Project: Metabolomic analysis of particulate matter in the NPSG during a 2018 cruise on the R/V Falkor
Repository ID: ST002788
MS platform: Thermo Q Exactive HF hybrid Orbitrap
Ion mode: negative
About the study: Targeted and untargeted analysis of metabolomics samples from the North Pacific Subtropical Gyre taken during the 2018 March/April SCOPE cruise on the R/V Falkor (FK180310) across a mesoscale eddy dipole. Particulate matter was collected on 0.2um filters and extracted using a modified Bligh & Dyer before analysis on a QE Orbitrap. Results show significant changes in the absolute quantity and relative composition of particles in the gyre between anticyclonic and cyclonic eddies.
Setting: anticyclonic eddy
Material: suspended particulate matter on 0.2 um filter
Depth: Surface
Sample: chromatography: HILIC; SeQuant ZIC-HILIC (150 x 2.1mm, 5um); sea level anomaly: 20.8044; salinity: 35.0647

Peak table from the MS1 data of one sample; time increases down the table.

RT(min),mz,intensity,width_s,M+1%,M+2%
9.63,118.040,2.3e5,8,-,-
9.63,206.075,2.0e5,11,-,-
9.63,203.092,1.8e5,55,-,-
9.63,186.078,1.7e5,7,-,-
9.63,201.077,1.6e5,30,-,-
9.63,173.082,1.5e5,30,-,-
9.63,162.066,1.4e5,5,-,-
9.63,95.024,1.4e5,41,-,-
9.63,121.040,1.0e5,5,-,-
9.63,111.055,9.8e4,5,-,-
9.63,112.998,8.3e4,16,-,-
9.63,137.035,8.1e4,6,-,-
9.64,60.869,4.2e5,8,-,-
9.64,61.017,3.6e5,8,-,-
9.64,160.051,1.1e5,20,-,-
9.64,201.113,7.3e4,10,-,-
9.64,157.015,7.0e4,9,-,-
9.66,97.065,1.4e5,49,-,-
9.66,203.056,9.8e4,33,-,-
9.67,115.003,4.4e5,17,-,-
9.67,127.896,8.3e4,9,-,-
9.69,134.894,5.6e4,5,-,-
9.70,128.032,3.9e5,15,-,-
9.70,60.869,3.8e5,7,-,-
9.70,168.004,7.9e4,31,-,-
9.70,307.140,7.3e4,18,-,-
9.70,102.988,6.9e4,12,-,-
9.70,214.080,4.5e4,5,-,-
9.72,101.023,1.5e5,117,-,-
9.73,149.994,1.2e5,16,-,-
9.73,61.009,1.1e5,24,-,-
9.75,71.013,1.6e5,29,-,-
9.75,60.974,1.3e5,23,-,-
9.75,184.007,5.9e4,10,-,-
9.76,123.901,4.3e5,40,-,-
9.76,119.034,5.8e4,7,-,-
9.78,125.899,2.1e5,18,-,-
9.78,83.049,7.6e4,15,-,-
9.79,68.013,2.5e5,5,-,-
9.79,333.156,1.1e5,25,-,-
9.79,113.060,9.2e4,17,-,-
9.79,137.035,6.8e4,7,-,-
9.81,150.066,2.2e5,7,-,-
9.81,144.056,1.8e5,6,-,-
9.81,124.051,1.6e5,25,-,-
9.81,111.055,1.6e5,14,-,-
9.81,198.078,1.5e5,15,-,-
9.81,162.066,1.3e5,18,-,-
9.81,191.093,8.3e4,7,-,-
9.82,227.306,1.1e5,21,-,-
9.82,61.037,1.1e5,11,-,-
9.82,249.098,8.9e4,16,-,-
9.82,185.041,7.2e4,7,-,-
9.82,142.916,6.2e4,9,-,-
9.84,61.002,2.9e5,5,-,-
9.84,219.087,2.3e5,49,-,-
9.84,157.123,2.2e5,104,-,-
9.84,289.042,2.0e5,19,-,-
9.84,61.036,1.9e5,50,-,-
9.84,195.051,1.0e5,5,-,-
9.86,128.034,1.3e5,28,-,-
9.86,89.023,1.1e5,36,-,-
9.86,168.015,1.1e5,12,-,-
9.86,256.947,9.4e4,17,-,-
9.86,80.011,7.3e4,15,-,-
9.87,60.869,5.0e5,6,-,-
9.87,273.098,1.2e5,29,-,-
9.87,60.979,1.1e5,15,-,-
9.87,103.039,8.8e4,29,-,-
9.89,115.075,3.6e5,95,-,-
9.89,94.913,1.0e5,13,-,-
9.89,275.114,8.6e4,5,-,-
9.90,135.944,1.1e5,64,-,-
9.90,111.019,9.2e4,9,-,-
9.92,131.034,3.4e5,21,-,-
9.92,231.087,1.9e5,65,-,-
9.92,101.034,1.1e5,26,-,-
9.92,127.896,9.3e4,11,-,-
9.93,114.935,3.7e5,33,-,-
9.93,85.028,2.8e5,86,-,-
9.93,243.124,1.4e5,78,-,-
9.93,257.103,7.6e4,9,-,-
9.95,75.008,1.9e5,44,-,-
9.96,82.029,2.7e5,15,-,-
9.96,166.054,2.3e5,52,-,-
9.98,105.045,2.9e5,5,-,-
9.98,148.051,2.8e5,13,-,-
9.98,122.035,2.6e5,9,-,-
9.98,186.078,2.1e5,15,-,-
9.98,93.008,1.5e5,10,-,-
9.98,121.040,1.4e5,11,-,-
9.98,172.062,1.3e5,12,-,-
9.98,287.125,9.8e4,7,-,-
9.98,147.067,9.5e4,14,-,-
9.98,116.024,9.3e4,14,-,-
9.98,152.046,7.7e4,5,-,-
9.99,133.051,2.0e5,13,-,-
9.99,60.975,1.5e5,24,-,-
10.01,60.870,5.3e5,6,-,-
10.01,105.959,2.1e5,140,-,-
10.01,331.115,1.8e5,10,-,-
10.01,153.018,7.0e4,15,-,-
10.02,60.967,3.7e5,5,-,-
10.02,87.008,3.5e5,181,-,-
10.02,377.086,3.0e5,14,-,-
10.02,219.051,2.3e5,15,-,-
10.02,375.119,2.2e5,11,-,-
10.02,66.009,1.5e5,9,-,-
10.02,333.156,1.2e5,23,-,-
10.04,61.017,4.5e5,5,-,-
10.04,389.126,4.1e5,11,-,-
10.04,352.146,4.0e5,14,-,-
10.04,159.066,3.8e5,51,-,-
10.04,129.091,1.6e5,29,-,-
10.04,379.083,1.2e5,9,-,-
10.05,61.027,2.6e5,27,-,-
10.05,99.019,1.0e5,5,-,-
10.07,121.028,3.2e5,31,-,-
10.07,227.306,1.4e5,10,-,-
10.07,247.082,8.9e4,34,-,-
10.08,391.123,1.6e5,6,-,-
10.08,363.079,1.3e5,14,-,-
10.08,144.056,1.2e5,8,-,-
10.08,102.988,8.0e4,16,-,-
10.10,129.018,5.4e5,75,-,-
10.10,65.997,1.5e5,6,-,-
10.10,217.071,1.2e5,30,-,-
10.10,171.102,1.1e5,31,-,-
10.11,114.019,1.2e5,34,-,-
10.13,60.870,4.0e5,5,-,-
10.13,227.303,1.8e5,26,-,-
10.13,317.161,1.0e5,6,-,-
10.14,143.070,2.7e5,46,-,-
10.14,83.049,9.1e4,25,-,-
10.16,99.044,2.6e5,68,-,-
10.16,187.061,2.0e5,54,-,-
10.16,125.899,1.7e5,10,-,-
10.17,189.040,2.3e5,35,-,-
10.17,233.103,1.6e5,41,-,-
10.17,245.103,1.2e5,50,-,-
10.17,275.114,1.1e5,14,-,-
10.19,60.957,2.7e5,26,-,-
10.19,155.070,9.7e4,45,-,-
10.19,350.867,8.8e4,12,-,-
10.20,237.124,1.2e5,16,-,-
10.20,99.019,1.0e5,6,-,-
10.20,168.004,9.5e4,8,-,-
10.22,103.039,1.2e5,10,-,-
10.22,249.098,8.5e4,14,-,-
10.22,198.956,6.9e4,7,-,-
10.24,157.015,1.1e5,46,-,-
10.24,103.998,1.1e5,14,-,-
10.24,256.236,1.0e5,10,-,-
10.24,291.145,9.6e4,13,-,-
10.25,80.964,3.3e5,39,-,-
10.25,154.946,1.4e5,43,-,-
10.25,153.018,1.0e5,5,-,-
10.27,60.870,5.3e5,11,-,-
10.27,289.130,1.8e5,104,-,-
10.27,187.097,1.3e5,55,-,-
10.28,173.045,5.1e5,103,-,-
10.28,123.901,4.5e5,34,-,-
10.28,117.091,8.0e4,12,-,-
10.31,61.027,1.9e5,10,-,-
10.31,74.024,1.7e5,39,-,-
10.31,64.000,1.4e5,5,-,-
10.33,148.051,5.2e5,5,-,-
10.33,120.056,4.7e5,10,-,-
10.33,118.040,4.4e5,11,-,-
10.33,134.035,3.9e5,14,-,-
10.33,175.061,3.7e5,29,-,-
10.33,105.045,3.7e5,10,-,-
10.33,150.066,2.8e5,11,-,-
10.33,90.009,2.2e5,7,-,-
10.33,111.055,2.1e5,18,-,-
10.33,189.077,2.1e5,10,-,-
10.33,162.067,1.8e5,8,-,-
10.33,146.071,1.8e5,10,-,-
10.33,221.066,1.4e5,48,-,-
10.33,93.008,1.1e5,11,-,-
10.33,172.062,1.0e5,8,-,-
10.34,130.040,3.8e5,9,-,-
10.34,307.140,1.2e5,13,-,-
10.34,152.970,7.5e4,7,-,-
10.36,121.051,3.7e5,11,-,-
10.36,157.051,3.3e5,10,-,-
10.36,129.055,2.7e5,80,-,-
10.36,171.067,2.6e5,8,-,-
10.36,65.997,1.8e5,10,-,-
10.36,144.056,1.6e5,5,-,-
10.36,198.078,1.5e5,23,-,-
10.36,133.040,1.4e5,7,-,-
10.36,217.072,7.3e4,11,-,-
10.37,113.060,1.2e5,6,-,-
10.37,171.102,9.7e4,25,-,-
10.37,215.074,7.4e4,7,-,-
10.39,60.975,1.5e5,7,-,-
10.40,161.081,2.7e5,10,-,-
10.40,134.864,8.1e4,12,-,-
10.45,61.017,3.5e5,8,-,-
